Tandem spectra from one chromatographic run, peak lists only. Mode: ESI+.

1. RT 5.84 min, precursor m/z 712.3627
          mz          int
    102.0637           12
    175.0962           11
    175.1369           12
    176.9674           13
    177.1086           20
    254.1391           11
    299.2628           12
    309.1647           12
    349.1483           14
    371.1603          100
    372.1667           26
    385.1785           84
    386.1743           21
    479.2767           13
    544.8048           11
    651.3353           11
    709.3416           30
    709.4064           11
    709.4702           38
    710.3474           21
    710.4714           16
    712.3614           12

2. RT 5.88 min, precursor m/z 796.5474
          mz          int
    133.0816            5
    171.1384            7
    183.1225            5
    215.1269            8
    247.1734            5
    258.3197            5
    353.1933            6
    371.1706            5
    439.2889            5
    493.1772            4
    497.2802            5
    667.0742            6
    675.3370            5
    677.3403            7
    690.4349            6
    731.3137            5
    737.3657            7
    790.1132            5
    792.5222            6
    792.5712            9
    793.5827           13
    796.5468          100

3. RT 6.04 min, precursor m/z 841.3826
          mz          int
    147.1158            4
    167.0844            4
    173.1366            5
    183.1143            6
    279.2106           13
    541.2725            7
    583.7852            4
    601.3083            4
    661.3069            4
    719.3640            4
    719.4937            4
    721.3395           10
    722.3422            4
    779.3845            8
    780.3827            6
    781.3668           13
    782.3682            6
    783.3624            6
    837.4243            4
    839.4052           31
    839.5035            9
    841.3888          100

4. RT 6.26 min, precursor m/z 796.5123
          mz          int
    133.0850            3
    227.1997            3
    228.2030            2
    595.3326            2
    792.5601            3
    793.4776            7
    793.9796            6
    794.4773            3
    794.9830            1
    796.5125          100

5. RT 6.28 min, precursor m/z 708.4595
          mz          int
    507.2796            3
    705.4267            2
    705.9246            2
    708.4599          100

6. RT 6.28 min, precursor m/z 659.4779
          mz          int
     89.0593            5
    133.0856            7
    177.1117            3
    221.1380            1
    227.2004          100
    228.2038           17
    229.2072            1
    463.2526            1
    641.4476           12
    642.4490            4
    643.4555            1
    659.4768           19

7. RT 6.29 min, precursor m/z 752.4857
          mz          int
    133.0845            1
    227.1993            3
    228.2032            1
    551.3035            3
    748.5313            1
    749.4512            2
    749.9496            2
    752.4854          100

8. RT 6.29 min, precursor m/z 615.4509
          mz          int
     89.0593            5
    133.0860            5
    177.1116            3
    221.1373            1
    227.2004          100
    228.2037           15
    229.2069            2
    359.2794            1
    597.4205           18
    598.4241            6
    599.4259            1
    615.4503           21

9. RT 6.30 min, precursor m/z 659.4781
          mz          int
     89.0594            5
    133.0854            7
    177.1118            3
    227.2005          100
    228.2038           17
    229.2060            1
    359.2786            1
    463.2520            1
    641.4483           11
    642.4495            5
    659.4774           19

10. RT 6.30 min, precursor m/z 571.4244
          mz          int
     89.0596            3
    133.0856            4
    177.1121            2
    227.2005          100
    228.2042           15
    229.2065            2
    553.3940           16
    554.3978            5
    571.4241           10

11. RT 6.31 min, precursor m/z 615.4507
          mz          int
     89.0593            4
    133.0855            6
    177.1109            3
    221.1381            1
    227.2004          100
    228.2038           15
    229.2069            2
    419.2263            1
    597.4207           18
    598.4236            6
    599.4243            1
    615.4512           19

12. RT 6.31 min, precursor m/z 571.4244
          mz          int
     89.0595            4
    133.0857            4
    177.1122            2
    227.2005          100
    228.2040           15
    229.2074            1
    553.3948           15
    554.3986            5
    571.4236            9

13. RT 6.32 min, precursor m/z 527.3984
          mz          int
     89.0600            3
    133.0853            3
    177.1123            2
    227.2004          100
    228.2039           15
    229.2058            2
    509.3691           18
    510.3716            6
    511.3753            1
    527.3976            6

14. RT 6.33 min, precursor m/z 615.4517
          mz          int
     89.0593            4
    133.0861            5
    177.1122            2
    227.2004          100
    228.2037           15
    229.2060            1
    419.2253            1
    597.4214           14
    598.4257            5
    615.4504           15

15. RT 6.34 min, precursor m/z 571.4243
          mz          int
     89.0590            4
    133.0859            4
    177.1110            2
    227.2005          100
    228.2040           15
    229.2067            2
    359.2781            1
    553.3940           18
    554.3979            6
    555.4029            1
    571.4256           11

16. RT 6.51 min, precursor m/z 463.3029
          mz          int
    121.1020            1
    123.1154            1
    135.1169            1
    146.1122            1
    199.0931            1
    205.1975            2
    227.2007            2
    243.2186            1
    245.2269            1
    253.2128            1
    263.2416            2
    283.2241            1
    337.1708            1
    343.2323            2
    345.2360            1
    377.1931            1
    384.2898            2
    389.6906            1
    402.1605            1
    405.2575            1
    461.2537            1
    463.3035          100

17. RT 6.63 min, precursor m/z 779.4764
          mz          int
    133.0895            3
    145.1017            2
    227.2004            8
    228.2049            3
    262.2233            2
    291.2388            2
    311.6906            2
    325.1436            2
    327.2035            2
    449.2227            2
    467.2561            2
    585.3216            2
    654.4291            2
    678.4767            3
    697.9037            2
    731.4439            2
    775.5296            9
    776.4787            5
    776.5305            6
    777.4649            4
    777.5125            9
    779.4761          100

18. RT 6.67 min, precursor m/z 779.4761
          mz          int
    131.0866            2
    133.0848            3
    204.1883            2
    227.2014           12
    228.2052            2
    271.1466            2
    276.1698            2
    325.2721            5
    345.2453            2
    543.2953            2
    579.2973            2
    603.3557            2
    610.6847            2
    663.3729            3
    723.3774            3
    724.4095            2
    775.5083            6
    776.5063            4
    776.5360            6
    777.4062            2
    777.4952            6
    779.4763          100

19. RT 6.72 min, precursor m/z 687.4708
          mz          int
     87.0443            1
     89.0582            4
    117.0867            1
    121.0954            1
    133.0816            4
    143.0832            1
    183.1781            1
    199.1791            2
    200.9332            2
    216.1866            1
    221.1437            2
    227.2001          100
    228.2042           12
    294.8283            1
    311.1848            1
    320.1866            1
    366.2045            1
    381.2085            1
    408.7544            1
    447.3431            1
    495.2452            1
    687.4686           30

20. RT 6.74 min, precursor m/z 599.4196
          mz          int
     87.0434            1
     89.0579            2
    109.1040            1
    133.0857            5
    177.1136            2
    205.1032            2
    227.2001          100
    228.2031           16
    229.2011            3
    253.2128            1
    255.2313            3
    271.2289            1
    359.2825            1
    553.3938            4
    554.3901            1
    581.3904            2
    596.3806            2
    596.8938            2
    597.3688            1
    597.6777            1
    597.8900            1
    599.4196           27

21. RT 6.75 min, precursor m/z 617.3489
          mz          int
    204.9734           22
    212.9151           32
    243.9398           28
    245.9352           58
    247.9308           36
    248.9174           20
    267.9410           33
    269.9385           59
    274.9297           22
    287.9471           38
    289.9437           50
    331.9554           38
    351.9584           29
    393.9698           61
    413.9767           34
    415.9734           29
    455.9892           23
    475.9911           53
    477.9907           36
    540.0045          100
    558.0239           43
    617.3481           97

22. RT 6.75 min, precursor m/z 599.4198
          mz          int
     87.0453            1
     89.0593            3
    105.0684            2
    117.0932            1
    133.0853            5
    155.1011            1
    177.1117            3
    183.1713            1
    205.1044            1
    227.1075            1
    227.2004          100
    228.2062            7
    255.2273            4
    299.2742            1
    553.4037            4
    554.3958            1
    581.3882            1
    584.4172            1
    596.3260            1
    597.3878            2
    599.4193           26

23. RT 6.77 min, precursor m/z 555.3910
          mz          int
     89.0597            4
    123.1179            2
    133.0882            3
    166.0881            2
    177.1117            2
    199.1252            1
    227.1999          100
    228.2034           16
    229.2084            2
    255.2322            8
    256.2540            1
    257.2234            4
    315.2165            2
    377.2199            1
    493.2738            3
    509.3730            3
    538.3724            1
    544.3622            2
    552.3061            1
    552.8649            4
    553.3015            7
    555.3948           16

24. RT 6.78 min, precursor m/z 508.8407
          mz          int
     89.0594           13
    130.0874            3
    131.0691            4
    133.0838           18
    177.1139            8
    205.1125            4
    211.2081            3
    227.2011          100
    228.2037           10
    229.2029            3
    232.1261            4
    255.2314           88
    256.2368           15
    258.2332            3
    327.2045            6
    395.2249            3
    447.2724            3
    465.3400            5
    477.2805            3
    500.3259            7
    506.3369            4
    507.2891           14

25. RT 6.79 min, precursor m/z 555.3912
          mz          int
     89.0600            4
    105.0673            2
    133.0881            2
    135.1170            1
    173.1295            2
    221.1431            2
    227.1997          100
    228.2039           14
    255.2320           11
    257.2299            2
    318.1935            2
    371.2217            1
    377.2174            1
    439.3037            1
    493.3016            1
    509.3717            5
    510.3606            1
    537.3620            2
    552.8686            3
    553.2970            6
    553.3334            7
    555.3901           15

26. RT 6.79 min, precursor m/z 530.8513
          mz          int
     87.0424            5
     89.0598           21
    133.0835           10
    210.1211            9
    211.2060            6
    232.1343            5
    236.0670            4
    255.1523            5
    255.1978            9
    255.2325          100
    256.2343           17
    271.1802            4
    300.2725            4
    355.2339            4
    457.2730           18
    509.2250            4
    522.3465            9
    522.8479            6
    525.2732            6
    528.3910            6
    529.2988           98
    530.8549           14

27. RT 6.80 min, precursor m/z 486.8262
          mz          int
     85.0993            2
     89.0607            8
    123.1156            3
    133.0850            6
    155.0963            3
    175.0958            3
    177.1088            5
    178.1122            3
    210.1148            4
    211.2062            3
    212.2107            3
    221.1384            2
    255.2305          100
    256.2354           23
    257.2386            4
    413.2470            4
    413.2898            4
    414.2589            4
    421.2297            3
    478.3221            2
    485.2701           24
    486.8268            3

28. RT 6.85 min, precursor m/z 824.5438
          mz          int
    255.2316            4
    256.2348            3
    257.2408            1
    595.3301            3
    820.5944            3
    821.5960            1
    824.5432          100

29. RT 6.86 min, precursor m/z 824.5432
          mz          int
    255.2324            4
    256.2342            3
    595.3297            2
    820.5953            3
    824.5445          100

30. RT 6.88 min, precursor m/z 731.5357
          mz          int
     89.0595            4
    133.0855            7
    177.1121            2
    255.2317          100
    256.2353           18
    257.2388            2
    507.2780            2
    713.5078            8
    714.5120            3
    731.5345           23

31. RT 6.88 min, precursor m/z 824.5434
          mz          int
    255.2335            4
    256.2349            3
    257.2363            2
    595.3309            2
    820.5976            2
    821.5927            2
    824.5436          100

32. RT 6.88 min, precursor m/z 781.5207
          mz          int
    779.5139          100
    781.5199           11

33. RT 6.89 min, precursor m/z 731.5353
          mz          int
     89.0592            5
    133.0854            6
    177.1114            2
    255.2315          100
    256.2354           18
    257.2376            2
    299.2563            1
    507.2774            1
    713.5048           12
    714.5080            4
    715.5089            1
    731.5346           38

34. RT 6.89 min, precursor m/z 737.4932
          mz          int
    507.2772            1
    735.4877          100
    737.4945           11

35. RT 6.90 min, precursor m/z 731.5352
          mz          int
     89.0593            4
    133.0858            7
    177.1120            3
    255.2319          100
    256.2351           16
    257.2394            2
    507.2787            2
    713.5046            7
    714.5087            3
    731.5360           24

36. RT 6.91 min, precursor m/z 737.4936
          mz          int
    507.2752            1
    735.4882          100
    737.4943           11

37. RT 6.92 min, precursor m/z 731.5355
          mz          int
     89.0594            6
    133.0854            6
    177.1118            2
    255.2318          100
    256.2349           16
    257.2367            2
    299.2568            1
    507.2735            1
    713.5071            7
    714.5116            3
    731.5356           20

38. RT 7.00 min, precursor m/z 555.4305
          mz          int
     89.0588            2
    133.0857            4
    177.1104            1
    255.2317          100
    256.2359           17
    257.2371            1
    537.3993           19
    538.4016            5
    539.4069            1
    555.4285            8

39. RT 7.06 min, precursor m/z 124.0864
          mz          int
    123.0912           11
    124.0870          100

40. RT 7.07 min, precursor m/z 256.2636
          mz          int
     77.0625            5
     85.1008            8
     86.0626            5
     88.0749            8
     95.0929            3
    102.0877            6
    103.0947            4
    111.0814            5
    116.1091            4
    135.1138            3
    162.9072            3
    170.1693            3
    250.8697            3
    256.2607          100

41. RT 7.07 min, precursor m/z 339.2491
          mz          int
     81.0644           63
     83.0888          100
    123.1212           63
    158.0945           71
    171.0871           66
    193.0778           76
    205.1822           47
    233.0677           53
    242.8442           47
    336.1026           42
    337.1727           74
    337.2336           50
    337.2675           53
    337.3105           90

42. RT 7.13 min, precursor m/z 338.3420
          mz          int
     97.0673           14
     97.1063           14
    111.1201            8
    113.1086            7
    123.1129            7
    125.0625            6
    125.0976            8
    128.1068            8
    133.0657            6
    137.1254            6
    141.1646            5
    142.1557            9
    205.1917            7
    207.2071            7
    261.1323           10
    261.2527            8
    268.2671            7
    282.2900            8
    299.3176            7
    303.3009            8
    321.3168            9
    338.3451          100

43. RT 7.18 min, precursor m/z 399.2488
          mz          int
     85.0668           36
    113.0596           37
    131.9692           34
    187.1484           41
    194.1886           49
    199.0687           47
    223.0642           49
    247.1009           58
    265.2468           53
    273.2588           42
    281.2387           59
    282.2817           39
    299.1666          100
    301.2476           47
    311.2874           41
    339.2508           49
    341.1603           29
    352.2578           29
    357.2236           37
    359.2281           32
    397.2511           32
    397.3094           29

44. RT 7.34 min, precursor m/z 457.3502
          mz          int
     86.0968            4
     99.0426            2
    125.1338            4
    129.9069            4
    134.0909            3
    148.1170            4
    187.1539            5
    307.0820            3
    307.2647           13
    308.2654            5
    313.2547            6
    323.2492            3
    325.2352            4
    329.2762            3
    414.2559            4
    446.2936            4
    453.3338            3
    455.3018            7
    455.3452            6
    455.6802            5
    457.3488          100

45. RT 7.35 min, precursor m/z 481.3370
          mz          int
     83.0835            7
     89.0584           34
    124.0839            6
    131.0698            7
    133.0845           31
    165.0571           11
    175.0807            8
    176.8352           11
    177.1120            9
    194.1171            7
    221.1445            6
    254.8062            9
    270.2527            9
    283.2654          100
    284.2631           24
    285.0888            6
    285.1367            7
    363.2582            8
    452.9709            6
    477.8279            6
    479.3349           61
    479.3948            7

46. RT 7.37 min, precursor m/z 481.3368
          mz          int
     80.0567            4
     89.0600           25
     95.0871            3
    115.0757            4
    133.0851           20
    155.0979            4
    166.0912            2
    175.0957            2
    177.1136           13
    178.1144            3
    239.2317            4
    265.1671            3
    269.2512            4
    276.1610            2
    283.2639          100
    284.2684           19
    329.2394            3
    351.7067            2
    377.2175            3
    465.3921            3
    479.3305           16
    479.3867            2

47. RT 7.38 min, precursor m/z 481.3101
          mz          int
     83.0841            2
     87.0448            2
     89.0593           17
     97.0998            2
    122.0762            2
    124.0806            4
    133.0840           17
    155.1040            3
    166.0899            2
    167.0936            2
    177.0735            2
    177.1110            9
    178.1167            2
    198.9922            2
    227.2010            2
    239.2279            2
    265.1616            2
    269.2442            2
    283.2616           71
    284.2660           16
    479.3330           12
    481.3074          100

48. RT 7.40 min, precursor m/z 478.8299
          mz          int
     87.0425            3
     89.0607           12
     91.9114            2
     97.1015            3
    109.1014            3
    133.0866            7
    146.0824            3
    166.0886            4
    177.1118            9
    188.1056            4
    199.1412            2
    199.1720            3
    201.1636            3
    221.1319            6
    232.1287            4
    239.2381            7
    269.2464            5
    283.2248            5
    283.2637          100
    284.2682            8
    373.2568            4
    470.3184            6

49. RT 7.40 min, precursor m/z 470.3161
          mz          int
     81.0690            3
     83.0881            4
     89.0583            3
     95.0868            5
    103.0362            3
    109.0982            3
    123.1205            4
    135.1065            3
    221.1338            3
    221.2436            4
    227.2059            3
    232.1301            5
    239.2320           10
    283.2299            4
    283.2626          100
    284.2728           15
    285.2742            4
    319.1792            4
    376.2060            3
    397.2589            4
    460.4718            4
    470.3159           17

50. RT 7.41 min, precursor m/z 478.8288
          mz          int
     89.0591           13
     95.0861            4
     97.0988            3
     98.9830            4
    102.0666            4
    133.0855            9
    155.1004            4
    164.1009            2
    171.1372            3
    177.1126            5
    188.0437            3
    188.1031            6
    199.1667            2
    210.1220            3
    219.1228            3
    221.1378            3
    239.2383            8
    283.2637          100
    284.2644           18
    351.1965            4
    351.7129            2
    448.2873            2

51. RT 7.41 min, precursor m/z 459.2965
          mz          int
     85.1001            4
     89.0613           15
    121.1011            3
    123.1172            3
    133.0832           20
    134.0911            4
    144.0804            3
    155.0959            4
    164.1013            3
    175.0996            4
    177.1119           26
    239.2410            4
    265.1614            4
    270.2445            3
    283.2632           85
    284.2636           17
    285.2650            4
    354.2324            3
    377.2230            4
    401.3419            3
    457.3491           18
    459.2924          100

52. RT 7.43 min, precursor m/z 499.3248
          mz          int
     87.0436            2
     89.0607            4
    119.8909            2
    133.0840            3
    188.1145            3
    196.0840            2
    199.1732            2
    210.1073            2
    227.1996            2
    242.1742            2
    256.1382            2
    283.2630           37
    284.2668            7
    285.2719            2
    307.2186            2
    356.1847            2
    373.7096            2
    392.9172            2
    492.3322            4
    497.3186            2
    497.3502            3
    499.3252          100

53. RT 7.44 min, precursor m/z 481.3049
          mz          int
     81.0689            2
     83.0838            3
     85.0994            2
     86.1031            3
     89.0606            7
     95.0884            3
     97.1005            3
    116.0733            3
    133.0872            5
    144.0787            3
    146.0937            2
    210.1147            2
    232.1280            5
    256.2336            3
    283.2642           40
    284.2638            7
    339.1912            2
    417.0287            2
    442.3344            2
    470.3150            3
    479.3354            4
    481.3077          100

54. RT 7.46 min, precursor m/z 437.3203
          mz          int
     81.0715           15
     89.0582           24
     97.1014            6
     98.9829           96
    131.0689            9
    133.0871           17
    177.1107           13
    203.1302            7
    219.1166            6
    235.2397            8
    239.2318            8
    283.2598          100
    284.2664           18
    316.3239           11
    343.3008           10
    368.3163            8
    377.2656           25
    380.4667            9
    409.2932           11
    429.5227           14
    435.2079            8
    435.2923           24

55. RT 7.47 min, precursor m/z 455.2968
          mz          int
     99.0797            6
    109.1169            5
    133.0868            7
    171.1349            4
    191.1910            8
    193.1897            6
    254.1403            8
    262.1898            6
    273.1219            6
    283.2646           17
    295.1549            8
    304.2200            8
    307.2588            6
    314.2712           10
    329.1815            8
    361.2526            5
    393.1544            4
    411.2282            5
    434.2871            6
    434.7791            6
    453.3215           10
    455.2978          100

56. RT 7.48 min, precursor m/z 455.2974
          mz          int
     98.9848            2
    100.0755            2
    120.0834            3
    122.0990            4
    137.1356            3
    175.1379            2
    180.1044            3
    221.1311            2
    229.1885            2
    239.2398            2
    283.2649           20
    284.2719            2
    309.2766            3
    329.1956            5
    352.3575            4
    391.3619            3
    392.7239            3
    397.1830            2
    434.3607            2
    452.3029            3
    453.3211            8
    455.2996          100

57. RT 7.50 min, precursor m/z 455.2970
          mz          int
     98.9902            8
    121.1017            6
    178.9455            4
    179.1379            5
    207.0622            7
    263.2366            4
    284.2761            6
    284.8090            4
    307.1254            5
    326.2209            9
    395.7343            7
    396.2175            7
    418.1118            5
    453.4128            7
    455.2967          100

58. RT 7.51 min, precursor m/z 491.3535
          mz          int
     85.0646            3
     89.0578            4
    112.0907            2
    117.0909            2
    122.0993            2
    133.0853            3
    159.0808            3
    177.1084            7
    215.1313            2
    233.1324            2
    237.2212            2
    245.1299            2
    255.1964            2
    255.2272           13
    283.2632          100
    284.2643           33
    297.2453            2
    309.2783            8
    438.3099            2
    483.3204            2
    488.3247            2
    489.3011            2

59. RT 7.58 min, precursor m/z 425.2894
          mz          int
     85.0272            3
     85.1031            5
     86.1042            4
     95.0862            4
    117.0897            5
    146.0715            6
    187.0252            4
    239.0690            4
    285.1860            3
    299.1277            3
    309.2702            4
    323.1581            5
    335.2292            4
    338.7795            3
    360.8094            3
    362.3339            4
    409.3455            3
    425.2872          100

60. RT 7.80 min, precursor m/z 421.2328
          mz          int
    132.1055            5
    140.8584            9
    166.0917            5
    195.1215            4
    214.1611            4
    221.0539           15
    283.2673            7
    298.2708            8
    321.1454           18
    321.1775            8
    347.9808            4
    356.1984            6
    368.1881            6
    421.2349          100

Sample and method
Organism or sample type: Homo sapiens
Instrument: maXis impact HD
Method: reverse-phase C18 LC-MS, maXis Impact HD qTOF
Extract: 90% ethanol-water
Material: stool (fecal swab)
Study: American Gut Phase 1 - Metabolomics
